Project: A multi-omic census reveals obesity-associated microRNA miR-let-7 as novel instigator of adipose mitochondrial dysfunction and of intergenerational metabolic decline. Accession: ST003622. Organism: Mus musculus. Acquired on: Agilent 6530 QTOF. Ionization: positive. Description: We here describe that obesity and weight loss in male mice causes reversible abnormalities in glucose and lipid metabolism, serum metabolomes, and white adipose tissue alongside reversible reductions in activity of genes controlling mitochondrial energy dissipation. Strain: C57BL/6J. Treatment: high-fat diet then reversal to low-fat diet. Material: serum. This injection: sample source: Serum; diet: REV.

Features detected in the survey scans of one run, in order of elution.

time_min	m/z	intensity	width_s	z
6.33	156.040	7.6e2	4	-
6.33	118.085	1.4e3	14	-
6.33	249.111	1.2e3	2	-
6.34	249.206	3.3e3	3	1
6.34	227.127	2.4e3	6	-
6.34	304.176	1.2e3	3	-
6.35	309.133	2.5e3	3	-
6.35	100.157	1.1e3	2	-
6.35	122.093	8.3e2	4	-
6.35	261.145	9.6e2	1	-
6.35	332.205	7.4e2	7	-
6.36	342.373	2.7e3	3	-
6.36	172.169	1.5e3	2	-
6.36	332.209	6.9e2	15	-
6.37	442.300	1.6e3	10	-
6.37	442.305	1.5e3	3	-
6.38	439.209	2.0e3	6	1
6.38	345.225	1.4e3	2	-
6.38	223.989	1.1e3	23	-
6.38	402.238	1.5e3	3	1
6.38	182.982	1.1e3	2	-
6.38	327.213	7.8e2	3	-
6.38	264.269	7.4e2	3	-
6.39	263.129	2.1e3	3	-
6.39	223.986	9.9e2	5	-
6.39	147.982	6.9e2	4	-
6.40	228.268	1.5e3	13	-
6.40	184.985	8.0e2	16	-
6.40	89.507	7.6e2	3	-
6.40	418.276	8.4e2	3	-
6.40	493.243	8.0e2	2	-
6.41	156.043	8.2e2	4	-
6.41	269.176	1.7e3	5	-
6.41	222.184	1.5e3	2	-
6.41	487.168	1.2e3	5	-
6.41	503.146	8.8e2	2	-
6.41	482.212	7.6e2	4	-
6.42	178.119	8.5e2	4	-
6.42	311.187	3.4e3	2	-
6.42	245.079	2.1e3	2	-
6.43	452.202	1.4e3	3	-
6.43	137.132	1.2e3	3	-
6.43	570.417	8.6e2	3	-
6.43	473.133	2.6e3	2	-
6.43	227.197	1.8e3	3	-
6.44	100.156	1.1e3	6	-
6.44	526.392	1.0e3	4	1
6.45	457.266	1.7e3	3	-
6.45	443.299	1.1e3	5	-
6.45	493.241	9.1e2	3	-
6.45	438.341	8.9e2	3	-
6.46	243.135	1.3e3	2	-
6.46	285.333	1.3e3	3	-
6.46	340.361	9.7e2	4	-
6.46	468.309	2.2e3	2	-
6.46	394.315	9.2e2	3	-
6.46	426.151	8.5e2	2	-
6.46	469.305	8.4e2	2	-
6.46	351.213	6.8e2	9	-
6.47	217.121	3.8e3	2	-
6.47	333.203	8.2e2	7	-
6.47	362.336	7.5e2	4	-
6.48	140.068	1.9e3	20	-
6.48	147.983	8.9e2	11	-
6.48	487.173	7.8e2	3	-
6.49	382.270	2.5e3	3	-
6.49	524.366	1.4e3	7	-
6.49	121.171	1.0e3	6	-
6.50	217.111	1.1e3	3	-
6.50	269.179	8.7e2	3	-
6.50	59.061	7.2e2	21	-
6.50	106.085	6.9e2	6	-
6.51	360.337	1.8e3	6	-
6.51	136.049	6.8e2	8	-
6.51	416.372	1.0e3	2	-
6.51	223.989	9.3e2	6	-
6.51	205.144	7.1e2	9	-
6.52	335.217	8.5e2	23	-
6.53	297.242	9.3e2	8	-
6.53	494.321	8.9e2	2	-
6.53	257.303	8.7e2	3	-
6.53	616.461	8.6e2	4	-
6.54	145.079	1.3e3	5	-
6.54	512.335	1.1e3	2	-
6.54	337.226	7.8e2	3	-
6.54	507.254	1.1e3	7	-
6.54	487.181	1.0e3	1	-
6.54	508.269	9.7e2	3	-
6.54	518.317	7.7e2	4	-
6.54	395.255	6.9e2	6	-
6.55	360.341	2.5e3	7	1
6.56	267.161	9.2e2	6	-
6.56	342.373	8.5e2	9	-
6.56	300.218	7.9e2	3	-
6.56	521.258	7.3e2	4	-
6.56	122.090	1.1e3	5	-
6.56	507.261	1.1e3	4	-
6.56	217.107	9.0e2	4	-
6.57	471.177	1.4e3	3	-
6.57	283.191	1.1e3	3	-
6.57	523.238	8.4e2	2	-
6.57	145.112	8.2e2	3	-
6.57	305.173	2.5e3	2	-
6.57	524.370	1.2e3	17	-
6.57	121.175	1.1e3	3	-
6.57	158.965	7.0e2	3	-
6.57	455.310	6.9e2	5	-
6.57	559.229	6.8e2	3	-
6.58	121.140	2.0e3	28	-
6.58	293.175	1.4e3	3	-
6.58	488.322	9.2e2	2	-
6.58	340.363	9.0e2	2	-
6.58	449.254	1.0e3	2	-
6.58	444.301	7.6e2	2	-
6.59	198.185	1.1e3	3	-
6.59	223.991	7.6e2	3	-
6.60	360.351	1.4e3	2	-
6.60	140.069	1.1e3	7	-
6.60	482.221	9.1e2	2	-
6.60	136.050	7.3e2	16	-
6.61	516.304	2.5e3	4	-
6.61	516.310	1.9e3	4	-
6.61	340.356	1.0e3	4	-
6.61	332.213	7.5e2	4	-
6.62	149.025	1.9e3	5	-
6.62	860.617	9.9e2	3	-
6.62	443.297	7.3e2	3	-
6.62	145.076	1.3e3	3	-
6.62	288.251	1.2e3	2	-
6.62	393.243	8.9e2	6	-
6.63	191.179	1.3e3	2	-
6.63	275.163	1.3e3	7	-
6.63	135.115	7.1e2	3	-
6.63	351.207	7.0e2	4	-
6.63	688.399	6.9e2	3	-
6.63	209.190	3.8e3	4	-
6.64	329.228	1.8e3	3	-
6.64	307.244	1.2e3	3	-
6.64	153.126	9.0e2	3	-
6.64	458.278	7.6e2	6	-
6.64	100.183	6.9e2	9	-
6.65	145.114	8.8e2	5	-
6.65	333.207	7.6e2	3	-
6.66	293.171	1.4e3	5	-
6.66	457.158	7.1e2	6	-
6.66	899.442	7.0e2	12	-
6.67	269.212	8.2e2	2	-
6.67	121.173	1.0e3	5	-
6.67	342.374	1.0e3	6	-
6.68	443.299	9.3e2	3	-
6.68	217.108	9.1e2	4	-
6.68	145.982	1.8e3	4	-
6.68	122.093	1.2e3	4	-
6.68	275.162	1.1e3	1	-
6.68	100.182	7.3e2	2	-
6.68	127.073	7.1e2	3	-
6.68	332.203	6.9e2	8	-
6.69	293.178	1.1e3	4	-
6.69	274.270	8.3e2	3	-
6.69	487.180	9.4e2	7	-
6.69	147.985	8.8e2	2	-
6.69	178.124	6.8e2	8	-
6.70	351.214	9.1e2	9	-
6.70	406.200	7.9e2	2	-
6.70	271.150	7.2e2	4	-
6.70	568.341	3.3e3	3	1
6.70	860.612	1.1e3	6	-
6.70	340.359	9.4e2	4	-
6.71	191.179	4.1e3	2	1
6.71	353.217	2.8e3	3	-
6.71	297.242	1.4e3	5	-
6.71	590.325	1.2e3	2	-
6.71	502.292	9.9e2	2	-
6.71	147.983	9.7e2	5	-
6.71	333.199	7.5e2	2	-
6.71	543.227	6.9e2	3	-
6.72	487.187	9.1e2	4	-
6.72	859.605	2.2e3	14	-
6.72	352.338	1.4e3	13	-
6.72	293.176	1.2e3	2	-
6.72	468.413	8.5e2	2	-
6.72	253.215	8.2e2	3	-
6.72	223.988	7.2e2	7	-
6.73	455.312	8.0e2	6	-
6.73	57.070	6.8e2	6	-
6.73	170.096	1.8e3	2	-
6.74	381.262	1.6e3	3	1
6.74	337.107	2.4e3	2	-
6.74	376.307	1.4e3	4	-
6.74	395.258	1.2e3	9	-
6.74	355.265	7.2e2	5	-
6.75	457.272	2.6e3	19	-
6.75	1034.747	1.4e3	3	1
6.75	395.254	1.2e3	9	-
6.75	319.223	8.0e2	5	-
6.75	586.420	7.6e2	2	-
6.75	399.355	8.4e2	4	-
6.75	388.392	7.5e2	2	-
6.75	367.239	7.4e2	3	-
6.75	1035.749	7.3e2	3	1
6.76	566.321	4.3e3	3	1
6.76	864.501	7.6e2	4	-
6.77	566.324	4.1e3	2	-
6.77	399.360	1.3e3	3	-
6.77	335.216	8.5e2	4	-
6.77	302.233	4.2e3	5	1
6.77	323.164	2.4e3	6	-
6.77	340.356	1.1e3	6	-
6.77	746.438	9.8e2	4	-
6.77	351.209	9.5e2	7	-
6.77	864.511	6.8e2	5	-
6.78	285.206	2.1e3	5	-
6.78	145.078	1.7e3	7	-
6.78	321.236	7.6e2	2	-
6.79	352.341	1.7e3	9	-
6.79	281.244	1.1e3	2	-
6.79	558.292	7.8e2	3	-
6.79	178.120	7.1e2	11	-
6.79	363.217	2.6e3	3	-
6.79	610.311	1.5e3	3	1
6.79	558.297	1.2e3	3	-
6.79	358.262	1.1e3	3	-
6.80	275.162	1.9e3	4	-
6.80	121.172	1.0e3	3	-
6.80	355.262	6.9e2	4	-
6.81	382.437	1.9e3	2	1
6.81	443.304	1.0e3	7	-
6.81	182.189	7.9e2	5	-
6.81	256.300	3.1e3	8	-
6.81	60.045	2.9e3	37	-
6.81	121.140	1.7e3	6	-
6.83	209.152	2.8e3	1	-
6.83	386.396	9.0e2	3	-
6.83	145.077	1.6e3	3	-
6.84	178.124	8.9e2	2	-
6.84	121.169	1.1e3	3	-
6.84	337.228	8.7e2	4	-
6.85	281.244	8.9e2	2	-
6.85	360.340	7.2e2	6	-
6.86	100.156	1.5e3	22	-
6.86	274.180	8.5e2	2	-
6.86	411.252	6.8e2	2	-
6.86	458.279	1.2e3	12	-
6.86	136.051	7.1e2	7	-
6.86	405.293	7.0e2	9	-
6.87	352.338	1.7e3	14	-
6.87	900.443	7.2e2	18	-
6.88	455.310	9.0e2	5	-
6.89	422.327	9.0e2	13	-
6.89	226.954	8.3e2	2	-
6.89	64.081	7.6e2	31	-
6.89	114.066	1.7e3	79	-
6.89	122.092	1.4e3	21	-
6.90	922.545	9.6e2	4	1
6.90	342.369	1.3e3	6	-
6.90	395.250	1.0e3	4	-
6.90	145.116	9.1e2	3	-
6.90	420.540	7.2e2	4	-
6.91	354.286	2.4e3	2	-
6.91	804.487	1.1e3	5	1
6.91	100.183	9.1e2	25	-
6.92	124.087	1.0e3	5	-
6.92	922.555	7.3e2	3	-
6.92	274.273	6.9e2	11	-
6.93	217.105	1.3e3	18	-
6.93	319.224	1.3e3	19	-
6.93	315.194	1.2e3	1	-
6.93	261.131	7.5e2	9	-
6.93	335.215	7.3e2	2	-
6.93	327.077	3.5e3	2	-
6.94	147.983	1.3e3	15	-
6.94	342.375	1.2e3	9	-
6.94	100.156	1.5e3	7	-
6.94	353.340	7.7e2	10	-
6.95	101.075	4.2e3	32	-
6.95	353.245	9.9e2	4	-
6.95	393.246	1.7e3	20	-
6.95	158.153	1.0e3	12	-
6.95	257.303	8.4e2	8	-
6.96	455.305	1.1e3	15	-
6.96	447.342	8.9e2	9	-
6.96	105.110	9.8e2	4	-
6.97	271.153	7.4e2	2	-
6.97	229.268	6.9e2	3	-
6.97	135.001	6.8e2	9	-
6.97	518.322	2.8e3	4	1
6.97	434.333	1.5e3	13	-
6.97	417.299	1.2e3	14	-
6.98	275.165	2.3e3	16	-
6.98	297.242	1.1e3	11	-
6.98	899.441	1.1e3	16	-
6.98	261.134	8.0e2	3	-
6.99	452.519	2.7e3	2	-
6.99	90.508	9.3e2	7	-
6.99	182.188	9.8e2	10	-
7.00	493.149	3.9e3	2	-
7.00	325.226	2.9e3	2	-
7.00	555.319	2.4e3	2	1
7.00	366.243	2.1e3	2	-
7.00	59.061	1.8e3	3	-
7.00	268.304	1.5e3	2	-
7.00	707.460	9.3e2	2	-
7.00	64.081	9.2e2	24	-
7.00	124.089	7.8e2	3	-
7.00	100.989	7.6e2	2	-
7.01	145.080	1.6e3	5	-
7.01	367.239	1.4e3	2	-
7.01	305.133	8.6e2	2	-
7.01	257.299	7.4e2	3	-
7.02	546.357	2.1e3	5	1
7.02	105.108	9.0e2	2	-
7.02	178.121	7.0e2	4	-
7.02	238.178	1.2e3	4	-
7.03	221.153	1.8e3	3	-
7.03	90.507	1.1e3	9	-
7.03	420.538	8.9e2	4	-
7.03	1020.770	7.1e2	5	-
7.03	568.342	6.9e2	5	1
7.04	862.532	1.2e3	3	-
7.04	238.181	1.1e3	6	-
7.04	147.985	9.0e2	4	-
7.05	162.906	7.3e2	2	-
7.05	256.299	3.6e3	15	-
7.05	434.332	1.5e3	3	-
7.05	480.237	1.4e3	5	-
7.05	867.472	7.5e2	2	1
7.05	831.411	7.5e2	4	-
7.05	195.125	7.3e2	3	-
7.05	426.313	7.0e2	4	-
7.06	899.435	8.7e2	3	1
7.06	501.165	9.5e2	5	1
7.07	158.965	8.3e2	6	-
7.07	135.003	9.0e2	8	-
7.08	145.079	1.9e3	5	-
7.08	997.691	9.9e2	23	-
7.08	418.301	8.0e2	6	-
7.09	271.157	7.7e2	4	-
7.09	899.448	8.5e2	9	-
7.09	401.285	8.0e2	4	-
7.09	281.247	6.9e2	6	-
7.10	352.318	2.5e3	2	-
7.10	396.330	1.2e3	3	-
7.10	257.303	8.5e2	8	-
7.10	294.182	7.9e2	6	-
7.10	308.279	2.6e3	4	-
7.10	357.262	2.5e3	5	-
7.10	291.254	1.7e3	4	-
7.11	422.322	1.3e3	7	-
7.11	313.237	3.0e3	5	-
7.11	340.355	1.4e3	3	-
7.11	392.167	1.4e3	4	-
7.11	65.019	7.5e2	21	-
7.12	422.326	1.2e3	8	-
7.12	337.226	8.4e2	5	-
7.12	128.150	8.1e2	12	-
7.12	458.279	1.1e3	6	-
7.12	158.963	8.9e2	10	-
7.13	459.272	7.7e2	8	-
7.13	480.243	1.4e3	3	-
7.13	520.329	1.1e3	7	-
7.13	182.192	8.8e2	2	-
7.15	124.086	1.2e3	13	-
7.15	534.295	1.1e3	5	-
7.15	654.298	8.9e2	6	-
7.16	586.311	2.1e3	6	1
7.16	480.236	1.4e3	4	-
7.16	831.422	7.9e2	3	1
7.16	365.136	1.8e3	5	-
7.16	443.303	1.2e3	2	-
7.17	336.228	1.1e3	4	-
7.17	351.199	1.0e3	4	-
7.17	899.449	9.0e2	3	-
7.17	186.981	8.2e2	22	-
7.18	330.264	2.6e3	5	-
7.18	258.242	1.0e3	6	-
7.18	544.341	8.6e2	6	-
7.18	118.085	7.5e2	4	-
7.18	274.275	6.8e2	14	-
7.19	124.087	9.8e2	8	-
7.20	357.262	1.3e3	3	-
7.20	522.357	1.2e3	4	-
7.20	831.412	1.2e3	7	1
7.20	391.280	7.8e2	3	-
7.20	145.117	8.8e2	3	-
7.20	271.155	8.7e2	5	-
7.20	273.165	7.9e2	6	-
7.21	399.255	1.7e3	2	-
7.21	920.564	1.1e3	5	1
7.21	663.453	8.8e2	13	-
7.21	459.269	7.8e2	4	-
7.21	576.404	7.4e2	2	-
7.21	572.439	7.1e2	2	-
7.22	391.285	9.8e2	4	-
7.22	337.164	7.1e2	5	-
7.22	766.525	6.9e2	6	-
7.22	261.132	9.5e2	14	-
7.22	528.407	8.0e2	3	1
7.23	293.174	3.0e3	25	1
7.23	121.139	2.2e3	33	-
7.23	406.204	1.6e3	17	1
